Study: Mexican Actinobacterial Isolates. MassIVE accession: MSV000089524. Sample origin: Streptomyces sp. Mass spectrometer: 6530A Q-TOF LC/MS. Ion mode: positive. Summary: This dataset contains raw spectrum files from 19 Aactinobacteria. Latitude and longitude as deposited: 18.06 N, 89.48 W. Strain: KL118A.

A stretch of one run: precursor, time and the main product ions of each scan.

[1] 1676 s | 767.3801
{"moz": [261.077, 301.099, 275.096, 271.098, 303.119, 495.184, 232.078, 273.116, 69.065, 203.065], "height": [100, 85, 79, 36, 34, 31, 30, 30, 28, 28]}

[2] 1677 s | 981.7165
{"moz": [115.085, 323.262, 70.069, 99.084, 114.060, 116.068, 159.074, 324.270, 141.068, 341.274], "height": [100, 95, 78, 35, 24, 19, 17, 15, 14, 11]}

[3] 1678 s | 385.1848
{"moz": [275.093, 261.076, 69.070, 247.096, 329.138, 232.074, 95.085, 303.119, 231.077, 315.120], "height": [100, 94, 54, 44, 23, 22, 19, 18, 15, 12]}

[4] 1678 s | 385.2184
{"moz": [275.094, 261.077, 247.096, 69.071, 231.069, 329.138, 303.119, 315.113, 188.039, 301.098], "height": [100, 69, 35, 15, 14, 13, 13, 10, 8, 8]}

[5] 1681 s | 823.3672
{"moz": [423.180, 437.161, 537.489, 431.469, 261.721], "height": [100, 43, 20, 9, 3]}

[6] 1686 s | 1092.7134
{"moz": [71.084, 551.505, 129.129, 275.050, 401.192, 291.094, 292.081, 110.100, 319.124, 523.252], "height": [100, 99, 72, 71, 70, 67, 45, 22, 16, 13]}

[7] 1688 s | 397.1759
{"moz": [286.088, 257.076, 243.069, 272.075, 237.131, 203.032, 240.077, 276.133, 287.090, 298.089], "height": [100, 67, 33, 27, 25, 24, 24, 16, 15, 14]}

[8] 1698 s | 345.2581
{"moz": [285.461, 57.070, 124.432, 133.098, 285.663, 123.565, 126.240, 189.049], "height": [100, 59, 9, 5, 5, 4, 4, 4]}

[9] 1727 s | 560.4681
{"moz": [129.054, 145.103, 91.054, 191.176, 95.086, 414.337, 524.435, 542.443, 148.076, 217.196], "height": [100, 89, 88, 83, 77, 69, 48, 46, 44, 44]}

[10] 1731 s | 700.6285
{"moz": [55.018, 115.019, 143.012, 89.004, 84.085], "height": [100, 60, 50, 26, 6]}

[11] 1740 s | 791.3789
{"moz": [407.180, 379.188, 408.194, 419.176, 464.533, 409.412, 109.096, 761.329], "height": [100, 25, 12, 9, 7, 4, 4, 4]}

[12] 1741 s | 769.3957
{"moz": [275.093, 261.073, 247.092, 81.072, 231.063, 69.066, 345.166, 259.083, 289.127, 141.071], "height": [100, 60, 11, 11, 11, 10, 9, 9, 8, 8]}

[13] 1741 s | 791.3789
{"moz": [407.185, 130.102, 379.182, 124.119, 791.378, 407.804, 405.168, 408.179, 719.469, 110.071], "height": [100, 20, 17, 15, 10, 7, 6, 4, 4, 3]}

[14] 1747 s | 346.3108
{"moz": [105.067, 122.095, 77.037, 103.052, 242.247, 57.067, 105.931], "height": [100, 75, 27, 16, 15, 13, 4]}

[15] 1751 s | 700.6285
{"moz": [89.006, 55.019, 73.026, 615.482, 115.017, 143.015, 469.744, 487.354], "height": [100, 73, 20, 18, 16, 5, 5, 4]}

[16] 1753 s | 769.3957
{"moz": [275.090, 231.064, 317.138, 551.227, 261.061, 85.067, 487.204, 286.087, 315.128, 109.102], "height": [100, 40, 34, 25, 22, 21, 20, 18, 17, 16]}

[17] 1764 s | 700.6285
{"moz": [143.016, 89.003, 55.016, 115.019, 57.072, 334.113], "height": [100, 65, 54, 51, 10, 8]}

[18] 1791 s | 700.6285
{"moz": [55.019, 89.005, 155.074, 72.019, 681.778, 57.072, 115.027], "height": [100, 38, 34, 14, 9, 7, 4]}

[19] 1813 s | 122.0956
{"moz": [105.070, 122.097, 106.382], "height": [100, 22, 18]}

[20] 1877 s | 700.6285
{"moz": [55.021, 89.008, 143.007, 611.157], "height": [100, 43, 13, 9]}

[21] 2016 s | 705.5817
{"moz": [55.015, 705.574, 270.274, 179.090], "height": [100, 16, 14, 4]}

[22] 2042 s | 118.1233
{"moz": [118.125, 100.109, 100.075, 74.097, 100.877], "height": [100, 56, 38, 13, 2]}

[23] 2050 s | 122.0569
{"moz": [105.070, 79.055, 77.036], "height": [100, 23, 22]}

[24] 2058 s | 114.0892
{"moz": [72.934, 58.026, 73.025], "height": [100, 56, 54]}

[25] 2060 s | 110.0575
{"moz": [68.995, 100.955, 99.949, 75.926, 99.032, 75.960], "height": [100, 91, 44, 29, 13, 4]}

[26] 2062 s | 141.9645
{"moz": [100.075, 56.941, 97.970, 72.933, 82.999], "height": [100, 23, 18, 18, 12]}

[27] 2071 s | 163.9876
{"moz": [122.962, 81.932, 95.949, 85.942, 100.951, 102.949, 122.831, 105.066], "height": [100, 40, 34, 28, 20, 10, 9, 8]}

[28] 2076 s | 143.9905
{"moz": [84.959, 102.080, 99.966, 100.931, 56.940, 53.939, 125.954, 85.911], "height": [100, 14, 11, 9, 9, 9, 8, 4]}

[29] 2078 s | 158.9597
{"moz": [57.932, 122.958, 99.932, 114.974, 96.966, 97.963, 83.938, 117.933], "height": [100, 65, 38, 37, 22, 17, 11, 5]}

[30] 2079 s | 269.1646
{"moz": [105.069, 122.090, 77.041, 99.930], "height": [100, 23, 8, 8]}

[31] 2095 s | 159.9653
{"moz": [97.969, 56.943, 115.976, 72.940], "height": [100, 16, 10, 6]}

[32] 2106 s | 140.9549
{"moz": [72.938, 67.936, 100.070, 51.934, 99.079], "height": [100, 25, 17, 10, 8]}

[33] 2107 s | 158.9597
{"moz": [113.963, 98.959, 122.946, 117.936, 96.976, 108.956], "height": [100, 59, 17, 13, 8, 8]}

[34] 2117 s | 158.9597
{"moz": [96.959, 85.938, 56.942, 72.937], "height": [100, 22, 17, 10]}

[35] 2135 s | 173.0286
{"moz": [71.084, 67.052, 108.963, 131.996, 88.005, 101.864], "height": [100, 67, 53, 45, 23, 6]}

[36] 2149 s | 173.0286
{"moz": [88.013, 93.066, 131.997, 133.289, 132.763, 106.386, 133.321], "height": [100, 30, 29, 19, 7, 6, 5]}

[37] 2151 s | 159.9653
{"moz": [97.969, 56.942, 113.964, 100.929], "height": [100, 73, 12, 10]}

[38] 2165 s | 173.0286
{"moz": [132.001, 113.941, 97.086, 88.011, 109.097], "height": [100, 66, 16, 10, 5]}

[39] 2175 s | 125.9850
{"moz": [89.940, 84.960, 71.929, 84.339], "height": [100, 66, 14, 9]}

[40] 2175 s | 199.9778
{"moz": [96.970, 137.959, 112.961, 113.335], "height": [100, 16, 10, 5]}

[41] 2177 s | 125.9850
{"moz": [84.959, 89.940, 88.927, 71.928, 81.933], "height": [100, 28, 16, 15, 11]}

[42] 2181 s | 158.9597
{"moz": [72.937, 113.967, 96.973, 55.945, 56.067, 96.999], "height": [100, 32, 17, 14, 10, 10]}

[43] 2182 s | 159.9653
{"moz": [97.968, 100.930, 141.951], "height": [100, 29, 21]}

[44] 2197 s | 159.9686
{"moz": [97.970, 56.941, 98.971, 71.926, 70.956, 100.928], "height": [100, 16, 12, 10, 6, 6]}

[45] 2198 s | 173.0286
{"moz": [88.015, 90.978, 72.936, 88.144], "height": [100, 55, 17, 5]}

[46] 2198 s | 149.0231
{"moz": [112.956, 57.933, 98.958, 94.203, 90.327], "height": [100, 11, 7, 5, 4]}

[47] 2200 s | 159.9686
{"moz": [97.967, 56.942, 100.938, 96.974, 55.936, 72.932], "height": [100, 57, 17, 12, 10, 3]}

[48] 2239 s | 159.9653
{"moz": [97.967, 96.079, 141.959, 124.016, 100.931], "height": [100, 19, 11, 10, 8]}

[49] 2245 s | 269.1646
{"moz": [105.067, 67.053, 77.038, 79.055, 81.069, 122.093, 204.892, 155.041], "height": [100, 17, 15, 13, 12, 9, 9, 3]}

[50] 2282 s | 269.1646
{"moz": [105.070, 122.095, 77.033, 232.923], "height": [100, 21, 13, 6]}

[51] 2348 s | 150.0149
{"moz": [88.012, 132.000, 122.101, 131.929, 90.900, 90.982, 115.028, 133.094], "height": [100, 91, 32, 20, 13, 11, 6, 5]}

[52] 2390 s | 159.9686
{"moz": [97.969, 100.932, 69.066, 56.941, 68.045], "height": [100, 46, 30, 21, 13]}

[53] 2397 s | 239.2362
{"moz": [170.921, 225.860, 85.101, 148.967], "height": [100, 27, 16, 8]}
